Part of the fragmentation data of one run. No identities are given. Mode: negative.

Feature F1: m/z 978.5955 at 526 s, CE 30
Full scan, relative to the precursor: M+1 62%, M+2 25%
peaks = {112.985: 100, 159.806: 50, 301.800: 51, 307.291: 55, 453.690: 64, 462.356: 69}

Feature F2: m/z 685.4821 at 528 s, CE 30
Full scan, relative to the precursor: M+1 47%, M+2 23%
peaks = {148.812: 41, 148.820: 45, 148.828: 91, 148.837: 100, 148.845: 67, 148.853: 36, 148.900: 20, 374.219: 23, 450.674: 22, 544.352: 30, 559.150: 29}

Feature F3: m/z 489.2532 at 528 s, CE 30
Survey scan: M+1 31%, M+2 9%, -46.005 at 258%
peaks = {359.154: 100, 427.216: 58, 443.248: 8}

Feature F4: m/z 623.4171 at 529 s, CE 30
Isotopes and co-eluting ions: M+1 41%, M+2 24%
peaks = {112.985: 6, 113.017: 6, 182.892: 6, 339.327: 16, 368.895: 6, 382.366: 6, 406.663: 7, 496.965: 5, 555.336: 100, 577.914: 6}

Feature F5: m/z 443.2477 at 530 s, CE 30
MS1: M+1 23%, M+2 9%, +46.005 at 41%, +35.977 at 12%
peaks = {102.957: 12, 112.986: 3, 170.944: 1, 359.154: 100, 427.216: 46}

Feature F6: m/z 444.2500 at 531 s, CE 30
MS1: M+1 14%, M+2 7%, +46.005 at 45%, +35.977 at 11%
peaks = {102.957: 4, 359.153: 21, 359.174: 2, 360.155: 100, 392.083: 1, 428.218: 60}

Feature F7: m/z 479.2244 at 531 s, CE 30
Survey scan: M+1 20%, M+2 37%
peaks = {78.041: 51, 81.027: 52, 120.985: 58, 139.006: 100, 189.232: 46, 225.072: 51, 252.734: 45, 299.071: 57, 308.091: 51, 363.352: 49}

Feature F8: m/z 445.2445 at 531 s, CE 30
peaks = {102.957: 7, 104.954: 44, 112.985: 8, 115.899: 5, 172.941: 5, 336.312: 4, 360.156: 11, 361.151: 100, 409.668: 5, 429.215: 65}

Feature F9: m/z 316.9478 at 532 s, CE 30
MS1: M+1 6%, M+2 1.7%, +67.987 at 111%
peaks = {112.985: 100, 173.490: 1}

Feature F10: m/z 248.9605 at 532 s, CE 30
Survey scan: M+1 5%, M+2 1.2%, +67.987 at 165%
peaks = {76.768: 2, 111.616: 2, 112.986: 100, 116.320: 2, 146.305: 2, 149.629: 2, 173.472: 3, 173.479: 3, 173.486: 9, 235.026: 3, 239.919: 2}

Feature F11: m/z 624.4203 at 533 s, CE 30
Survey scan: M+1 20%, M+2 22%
peaks = {92.889: 17, 114.036: 22, 117.138: 18, 148.809: 22, 148.815: 22, 148.821: 33, 148.827: 43, 148.833: 100, 148.840: 32, 148.845: 40, 148.851: 33, 156.169: 18, 247.240: 19, 339.411: 18, 526.509: 22, 556.341: 58}

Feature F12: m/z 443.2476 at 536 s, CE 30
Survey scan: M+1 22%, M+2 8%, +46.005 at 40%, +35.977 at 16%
peaks = {102.957: 21, 112.986: 5, 170.944: 2, 238.932: 2, 359.154: 100, 427.216: 48}

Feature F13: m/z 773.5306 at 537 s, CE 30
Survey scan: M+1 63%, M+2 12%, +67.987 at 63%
peaks = {92.889: 10, 95.981: 9, 127.051: 18, 148.811: 16, 148.817: 17, 148.823: 18, 148.828: 19, 148.835: 39, 148.841: 13, 148.846: 18, 148.852: 12, 148.858: 12, 265.221: 9, 281.248: 13, 423.287: 29, 479.415: 9, 661.515: 10, 705.543: 100}

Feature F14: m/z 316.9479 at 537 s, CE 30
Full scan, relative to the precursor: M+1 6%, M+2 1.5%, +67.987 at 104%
peaks = {112.985: 100}

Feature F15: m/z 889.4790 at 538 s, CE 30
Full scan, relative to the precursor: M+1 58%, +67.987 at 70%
peaks = {112.985: 6, 127.051: 7, 145.061: 4, 179.101: 2, 239.791: 2, 279.232: 6, 405.276: 5, 406.923: 3, 445.267: 3, 451.331: 2, 606.636: 2, 667.506: 3, 685.516: 100, 686.260: 3}

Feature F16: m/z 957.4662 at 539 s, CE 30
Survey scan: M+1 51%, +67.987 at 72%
peaks = {112.985: 8, 145.061: 4, 148.807: 5, 148.815: 7, 148.824: 9, 148.832: 19, 148.841: 9, 148.849: 11, 148.856: 7, 195.050: 4, 240.162: 4, 339.230: 3, 445.268: 7, 513.258: 7, 651.684: 4, 683.093: 5, 685.517: 100}

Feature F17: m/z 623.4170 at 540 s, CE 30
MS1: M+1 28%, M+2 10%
peaks = {99.006: 13, 112.985: 16, 123.002: 10, 148.067: 14, 195.926: 11, 336.374: 12, 339.328: 14, 357.341: 14, 401.036: 13, 407.011: 16, 439.254: 13, 483.874: 12, 555.336: 100, 599.884: 14}

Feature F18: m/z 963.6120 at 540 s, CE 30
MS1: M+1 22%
peaks = {148.817: 37, 148.823: 42, 148.828: 56, 148.835: 100, 148.841: 41, 148.847: 43, 148.853: 30, 229.760: 22, 254.050: 25, 277.181: 45, 278.183: 28, 294.252: 27, 656.631: 23, 689.002: 25, 740.083: 24, 762.133: 22, 799.191: 23, 917.598: 54}

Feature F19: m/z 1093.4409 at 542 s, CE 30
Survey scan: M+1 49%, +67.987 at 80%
peaks = {94.902: 23, 100.992: 19, 112.986: 40, 294.093: 19, 408.658: 24, 454.549: 20, 513.259: 23, 530.874: 19, 613.442: 21, 682.526: 20, 685.516: 100, 797.085: 20}

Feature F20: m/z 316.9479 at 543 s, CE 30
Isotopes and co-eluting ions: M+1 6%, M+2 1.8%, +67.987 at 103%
peaks = {112.986: 100}

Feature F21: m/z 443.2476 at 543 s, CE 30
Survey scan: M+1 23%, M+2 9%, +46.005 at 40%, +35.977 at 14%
peaks = {102.957: 47, 112.986: 12, 170.943: 4, 238.932: 3, 296.001: 2, 335.015: 2, 357.012: 2, 359.154: 100, 427.217: 46}

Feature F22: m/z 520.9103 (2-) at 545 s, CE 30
peaks = {94.457: 1, 108.394: 1, 112.985: 100, 161.180: 1, 173.486: 8, 173.495: 2, 180.973: 39, 200.700: 1, 205.204: 1, 226.964: 1, 238.075: 1, 248.961: 61, 257.435: 1, 316.948: 6, 464.329: 1, 626.200: 1, 945.114: 1, 1034.404: 1}

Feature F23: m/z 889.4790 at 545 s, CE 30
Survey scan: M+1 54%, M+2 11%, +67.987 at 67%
peaks = {87.900: 4, 90.991: 4, 94.094: 3, 112.985: 4, 272.950: 3, 279.233: 8, 575.057: 4, 668.826: 3, 685.517: 100, 708.530: 4, 734.815: 3, 825.889: 4}

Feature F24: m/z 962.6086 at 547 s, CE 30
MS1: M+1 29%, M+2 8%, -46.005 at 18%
peaks = {112.985: 29, 277.181: 82, 278.185: 45, 284.799: 28, 308.268: 27, 352.066: 30, 407.380: 45, 608.405: 59, 641.542: 30, 685.183: 31, 698.436: 46, 916.602: 100}

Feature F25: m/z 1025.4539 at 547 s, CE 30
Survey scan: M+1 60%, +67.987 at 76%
peaks = {110.029: 15, 112.985: 19, 183.202: 14, 185.855: 15, 188.838: 15, 268.134: 13, 515.687: 16, 570.442: 15, 685.517: 100, 780.649: 15, 832.363: 22}

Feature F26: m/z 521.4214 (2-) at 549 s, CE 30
peaks = {112.985: 100, 118.622: 1, 156.541: 1, 173.483: 4, 173.492: 5, 180.973: 33, 239.165: 19, 248.961: 48, 257.176: 2, 281.249: 17, 316.948: 6, 323.876: 1, 362.249: 1, 367.670: 1, 406.745: 2, 406.800: 1, 521.422: 2, 590.487: 2}

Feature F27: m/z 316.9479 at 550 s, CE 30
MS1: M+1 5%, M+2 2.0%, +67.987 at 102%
peaks = {112.985: 100}

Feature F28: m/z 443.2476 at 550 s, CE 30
peaks = {102.957: 99, 112.986: 28, 170.944: 11, 210.059: 3, 238.932: 6, 283.809: 3, 301.115: 3, 359.154: 100, 359.179: 5, 405.951: 3, 406.021: 4, 406.056: 4, 406.138: 4, 427.217: 42, 434.173: 3}

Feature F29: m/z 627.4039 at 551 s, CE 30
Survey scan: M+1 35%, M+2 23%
peaks = {146.870: 90, 291.842: 89, 391.377: 87, 406.701: 100}

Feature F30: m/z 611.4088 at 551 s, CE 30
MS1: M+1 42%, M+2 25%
peaks = {199.818: 100, 210.988: 77, 227.818: 100, 243.101: 86, 429.043: 94, 433.391: 91}

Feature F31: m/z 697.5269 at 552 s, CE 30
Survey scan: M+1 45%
peaks = {104.969: 29, 186.782: 28, 196.970: 25, 198.024: 25, 279.233: 30, 280.885: 31, 281.250: 44, 336.686: 24, 359.042: 27, 420.730: 31, 432.193: 26, 459.297: 30, 493.337: 100, 661.517: 27}

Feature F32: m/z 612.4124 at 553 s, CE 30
peaks = {153.131: 100, 265.780: 82, 273.006: 89, 335.998: 93, 338.765: 87}

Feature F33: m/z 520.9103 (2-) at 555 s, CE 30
peaks = {112.985: 100, 173.486: 7, 180.973: 37, 248.961: 62, 316.948: 6, 350.904: 1, 428.754: 1, 649.294: 1}

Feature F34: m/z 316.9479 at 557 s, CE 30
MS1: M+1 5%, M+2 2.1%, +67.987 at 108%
peaks = {112.985: 100}

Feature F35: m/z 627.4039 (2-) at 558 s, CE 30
peaks = {100.491: 25, 144.845: 29, 149.215: 29, 173.491: 100, 226.472: 28, 278.769: 30, 321.254: 25, 328.267: 27, 341.676: 27, 357.939: 24, 366.229: 27, 383.178: 28, 408.238: 32, 417.195: 25, 446.790: 27, 598.794: 26, 627.402: 42, 1207.982: 30}

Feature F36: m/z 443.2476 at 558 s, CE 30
peaks = {83.091: 3, 84.113: 3, 102.957: 100, 106.999: 3, 112.985: 21, 116.869: 3, 167.940: 3, 170.944: 10, 209.986: 3, 238.932: 4, 250.099: 3, 254.894: 4, 278.278: 3, 338.196: 3, 359.154: 54, 401.156: 3, 427.216: 27}

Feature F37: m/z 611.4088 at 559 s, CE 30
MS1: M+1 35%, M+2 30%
peaks = {75.961: 80, 137.958: 80, 197.010: 100, 259.723: 73, 279.234: 74, 285.730: 88, 327.218: 98, 508.797: 85}

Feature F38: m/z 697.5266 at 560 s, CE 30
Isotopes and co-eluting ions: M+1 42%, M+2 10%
peaks = {121.860: 30, 144.927: 28, 187.859: 29, 225.908: 26, 262.115: 30, 281.249: 100, 301.064: 28, 407.266: 30, 420.925: 28, 493.334: 75, 568.821: 32, 629.466: 64}

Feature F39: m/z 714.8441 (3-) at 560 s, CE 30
peaks = {99.604: 10, 102.956: 18, 170.944: 13, 173.489: 65, 174.135: 10, 238.932: 93, 279.233: 57, 293.869: 10, 306.920: 100, 316.947: 12, 354.816: 11, 374.908: 18, 410.455: 13, 459.247: 11, 558.768: 11, 899.643: 13, 1202.946: 12, 1929.559: 12}

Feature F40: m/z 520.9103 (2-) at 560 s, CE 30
peaks = {86.731: 1, 89.958: 1, 112.986: 100, 128.936: 1, 140.092: 1, 173.483: 4, 173.493: 4, 180.973: 37, 210.565: 1, 223.006: 1, 248.961: 61, 248.983: 1, 316.948: 7, 346.038: 1, 468.668: 1, 660.815: 1}

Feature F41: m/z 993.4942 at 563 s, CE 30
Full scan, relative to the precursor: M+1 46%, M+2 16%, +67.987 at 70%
peaks = {241.012: 38, 262.163: 14, 279.233: 59, 406.281: 13, 415.227: 16, 433.101: 13, 577.277: 19, 772.739: 16, 857.519: 100}

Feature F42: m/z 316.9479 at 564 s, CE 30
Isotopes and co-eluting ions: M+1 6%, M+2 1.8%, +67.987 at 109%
peaks = {112.985: 100}

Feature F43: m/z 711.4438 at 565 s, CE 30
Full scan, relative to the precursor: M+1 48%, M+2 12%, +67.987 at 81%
peaks = {91.106: 11, 102.094: 14, 112.985: 94, 279.234: 83, 295.227: 100, 313.240: 15, 314.141: 13, 335.219: 19, 431.962: 15, 575.466: 24, 579.948: 15, 597.449: 54}

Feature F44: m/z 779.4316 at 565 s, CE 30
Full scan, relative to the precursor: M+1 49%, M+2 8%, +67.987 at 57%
peaks = {82.108: 14, 112.986: 100, 126.905: 51, 211.792: 18, 214.923: 16, 234.289: 13, 253.948: 14, 279.233: 63, 295.228: 67, 304.336: 18, 335.221: 15, 344.980: 17, 347.221: 21, 360.673: 18, 405.119: 15, 575.465: 20, 597.450: 37, 667.718: 18}

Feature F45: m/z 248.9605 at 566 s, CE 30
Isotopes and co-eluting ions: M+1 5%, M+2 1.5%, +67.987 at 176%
peaks = {112.986: 100, 140.179: 2, 167.146: 2}

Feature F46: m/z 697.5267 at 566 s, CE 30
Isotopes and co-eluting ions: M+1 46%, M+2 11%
peaks = {194.901: 19, 214.862: 17, 281.249: 100, 289.330: 18, 410.686: 19, 451.740: 20, 455.154: 20, 490.889: 20, 493.336: 40, 521.199: 20, 522.178: 20, 548.727: 20, 553.589: 19, 628.983: 20, 629.469: 56}

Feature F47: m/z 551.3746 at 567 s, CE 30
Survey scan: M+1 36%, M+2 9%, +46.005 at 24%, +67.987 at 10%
peaks = {92.095: 2, 130.980: 3, 155.033: 3, 285.076: 16, 460.736: 3, 551.375: 100}

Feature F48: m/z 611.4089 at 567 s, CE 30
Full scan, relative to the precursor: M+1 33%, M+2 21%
peaks = {80.110: 19, 125.138: 23, 263.166: 22, 279.233: 98, 295.228: 100, 329.288: 22, 405.465: 24}

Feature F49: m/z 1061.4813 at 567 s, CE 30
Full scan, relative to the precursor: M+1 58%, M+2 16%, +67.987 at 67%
peaks = {107.018: 27, 145.923: 25, 163.051: 28, 216.890: 33, 406.766: 39, 563.739: 30, 691.008: 29, 857.519: 100, 877.228: 34, 947.056: 28, 948.617: 36}

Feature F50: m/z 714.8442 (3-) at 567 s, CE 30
peaks = {102.957: 9, 148.815: 11, 148.823: 17, 148.831: 33, 148.840: 17, 148.847: 16, 148.856: 10, 170.944: 10, 173.487: 24, 238.932: 49, 248.960: 21, 279.233: 100, 306.919: 48, 316.949: 8, 676.317: 8, 1549.726: 9, 1565.006: 8, 1788.813: 8}

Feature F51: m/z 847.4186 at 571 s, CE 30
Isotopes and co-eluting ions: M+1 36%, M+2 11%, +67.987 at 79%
peaks = {102.965: 11, 112.986: 100, 157.007: 9, 157.841: 11, 236.882: 11, 276.140: 13, 279.234: 15, 295.228: 17, 311.224: 11, 315.988: 10, 573.279: 13, 597.453: 22, 643.459: 15}

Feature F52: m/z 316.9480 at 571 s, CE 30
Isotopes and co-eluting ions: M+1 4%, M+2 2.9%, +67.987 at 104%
peaks = {112.985: 100}

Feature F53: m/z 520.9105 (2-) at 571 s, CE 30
peaks = {81.681: 1, 85.876: 1, 90.610: 1, 90.970: 1, 93.534: 1, 104.919: 1, 112.985: 100, 134.084: 1, 173.487: 8, 180.973: 37, 248.961: 61, 268.604: 1, 316.948: 6, 503.638: 1, 526.966: 1, 570.418: 1, 616.763: 1}

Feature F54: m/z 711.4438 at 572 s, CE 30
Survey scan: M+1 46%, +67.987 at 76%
peaks = {112.986: 92, 173.209: 9, 277.218: 10, 279.233: 92, 295.228: 100, 317.210: 13, 510.009: 9, 575.469: 36, 597.450: 50, 628.765: 9, 643.458: 16}

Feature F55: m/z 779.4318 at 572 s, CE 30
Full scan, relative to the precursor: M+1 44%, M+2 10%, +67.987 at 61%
peaks = {112.986: 100, 126.905: 43, 279.232: 76, 295.228: 68, 339.308: 12, 406.264: 13, 406.400: 17, 433.045: 14, 518.355: 14, 536.942: 13, 575.468: 21, 597.450: 52, 730.240: 14, 733.519: 23}

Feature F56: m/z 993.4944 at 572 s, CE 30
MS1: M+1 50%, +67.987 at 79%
peaks = {84.121: 16, 163.188: 17, 264.740: 17, 279.234: 27, 329.030: 18, 366.876: 19, 408.754: 17, 408.784: 21, 577.329: 18, 685.751: 18, 857.521: 100}

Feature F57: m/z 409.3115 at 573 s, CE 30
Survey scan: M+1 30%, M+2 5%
peaks = {87.010: 3, 115.132: 3, 148.820: 6, 148.831: 19, 148.844: 7, 226.931: 4, 306.267: 4, 405.031: 3, 409.311: 100}

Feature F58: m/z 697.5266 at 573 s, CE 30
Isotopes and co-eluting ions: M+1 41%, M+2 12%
peaks = {156.834: 27, 169.968: 26, 195.947: 29, 222.090: 24, 247.959: 23, 250.232: 28, 281.249: 100, 301.292: 23, 558.469: 33, 629.467: 30, 635.668: 27}

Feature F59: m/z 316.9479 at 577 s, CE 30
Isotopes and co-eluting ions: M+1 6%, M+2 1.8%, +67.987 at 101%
peaks = {112.985: 100, 173.488: 5}

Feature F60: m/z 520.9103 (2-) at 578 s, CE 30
peaks = {86.674: 1, 90.546: 1, 97.524: 1, 112.985: 100, 124.035: 1, 150.123: 1, 155.275: 1, 173.487: 4, 180.973: 33, 218.862: 1, 248.961: 60, 316.948: 6, 374.996: 1, 383.900: 1, 538.527: 1, 695.945: 1, 758.794: 1, 850.786: 1}

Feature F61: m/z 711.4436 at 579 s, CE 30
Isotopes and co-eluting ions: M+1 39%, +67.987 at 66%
peaks = {87.890: 8, 110.982: 9, 112.986: 100, 165.903: 9, 216.205: 11, 251.202: 19, 252.204: 12, 253.217: 20, 277.217: 60, 278.221: 50, 279.233: 82, 283.316: 10, 295.228: 54, 406.752: 12, 448.978: 10, 504.964: 10, 575.471: 24, 597.451: 49}

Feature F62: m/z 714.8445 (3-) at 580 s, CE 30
peaks = {84.765: 17, 100.911: 16, 102.957: 17, 112.985: 23, 173.487: 54, 238.932: 66, 245.083: 16, 248.960: 28, 255.233: 19, 279.233: 100, 306.919: 67, 374.906: 19, 405.966: 17, 409.594: 19, 539.324: 18, 746.425: 18, 933.039: 16, 1032.501: 18}

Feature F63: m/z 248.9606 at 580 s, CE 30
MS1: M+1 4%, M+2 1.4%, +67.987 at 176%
peaks = {85.949: 3, 112.986: 100, 121.705: 2, 173.486: 9, 179.657: 2, 188.335: 3, 243.442: 2}

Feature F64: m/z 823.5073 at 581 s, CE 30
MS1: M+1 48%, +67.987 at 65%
peaks = {91.891: 2, 112.053: 2, 112.985: 2, 127.051: 5, 145.062: 6, 191.892: 2, 277.217: 5, 279.234: 2, 281.249: 4, 394.852: 2, 669.523: 3, 687.532: 100, 817.976: 2}

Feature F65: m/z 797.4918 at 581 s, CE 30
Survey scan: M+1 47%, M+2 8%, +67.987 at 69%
peaks = {90.940: 4, 102.887: 3, 127.051: 8, 127.120: 4, 145.061: 5, 218.913: 4, 255.232: 6, 279.233: 5, 445.270: 4, 661.516: 100}

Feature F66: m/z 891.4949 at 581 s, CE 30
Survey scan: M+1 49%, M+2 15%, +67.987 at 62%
peaks = {84.894: 3, 87.080: 3, 112.985: 4, 127.051: 5, 145.061: 6, 281.248: 5, 406.745: 3, 406.777: 4, 445.267: 5, 669.525: 4, 687.532: 100, 687.596: 6}

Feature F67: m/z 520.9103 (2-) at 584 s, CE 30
peaks = {94.295: 1, 97.706: 2, 104.099: 2, 111.716: 1, 112.986: 100, 121.993: 2, 142.935: 2, 143.648: 1, 173.483: 3, 173.492: 4, 180.973: 40, 248.961: 62, 265.257: 2, 316.948: 7, 394.000: 2, 408.237: 2, 408.310: 2, 599.816: 2}

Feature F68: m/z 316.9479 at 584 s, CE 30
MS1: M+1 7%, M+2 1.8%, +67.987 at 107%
peaks = {112.986: 100}

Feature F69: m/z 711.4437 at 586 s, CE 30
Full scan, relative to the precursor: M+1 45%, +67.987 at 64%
peaks = {112.986: 58, 174.943: 15, 224.275: 16, 251.203: 23, 253.218: 57, 254.221: 31, 277.218: 89, 278.221: 100, 279.232: 66, 295.229: 46, 356.093: 16, 364.119: 14, 597.451: 39}

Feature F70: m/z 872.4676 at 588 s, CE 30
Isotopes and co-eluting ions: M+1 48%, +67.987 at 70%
peaks = {112.985: 3, 140.012: 2, 196.038: 2, 277.217: 100, 279.233: 69, 474.265: 3, 476.279: 5, 613.061: 1, 656.384: 1, 736.493: 20, 744.265: 1, 804.488: 1}

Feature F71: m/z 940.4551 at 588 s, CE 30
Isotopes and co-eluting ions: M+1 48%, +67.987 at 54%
peaks = {83.874: 2, 84.068: 2, 96.079: 2, 112.985: 16, 181.932: 2, 192.162: 2, 196.038: 3, 277.217: 100, 279.233: 62, 383.266: 2, 422.796: 2, 435.916: 2, 476.278: 5, 480.869: 2, 637.073: 2, 736.492: 26, 804.480: 3, 935.827: 2}

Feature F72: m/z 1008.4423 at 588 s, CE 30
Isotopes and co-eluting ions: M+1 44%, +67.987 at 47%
peaks = {106.061: 5, 107.905: 4, 112.986: 49, 126.110: 4, 215.093: 5, 232.771: 5, 277.217: 100, 279.233: 68, 311.368: 5, 358.217: 5, 369.375: 4, 474.261: 6, 476.279: 7, 479.836: 5, 631.504: 5, 736.493: 61, 744.949: 5, 804.482: 6}

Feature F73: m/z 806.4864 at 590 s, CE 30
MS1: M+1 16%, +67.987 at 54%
peaks = {96.020: 6, 152.995: 10, 186.778: 7, 187.864: 6, 226.235: 6, 249.742: 8, 277.217: 100, 278.221: 100, 279.236: 53, 280.237: 60, 281.238: 11, 297.683: 8, 336.842: 8}

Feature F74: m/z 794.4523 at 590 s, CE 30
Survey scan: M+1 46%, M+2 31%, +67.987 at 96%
peaks = {92.942: 5, 95.858: 5, 193.837: 4, 231.149: 6, 252.945: 5, 267.244: 5, 277.217: 100, 279.233: 70, 291.794: 5, 372.246: 5, 385.813: 5, 476.281: 8, 565.733: 5, 666.101: 6, 736.496: 10}

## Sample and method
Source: Helicoverpa armigera
Mass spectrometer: Thermo Fusion Tribrid Orbitrap
Study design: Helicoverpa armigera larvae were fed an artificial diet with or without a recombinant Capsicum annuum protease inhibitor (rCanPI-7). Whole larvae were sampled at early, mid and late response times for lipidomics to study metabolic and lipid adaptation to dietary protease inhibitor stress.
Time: mid response (12-24 h)
Material: whole larvae
Method: negative mode
Treatment: artificial diet (control)
Medium: artificial diet
Dataset: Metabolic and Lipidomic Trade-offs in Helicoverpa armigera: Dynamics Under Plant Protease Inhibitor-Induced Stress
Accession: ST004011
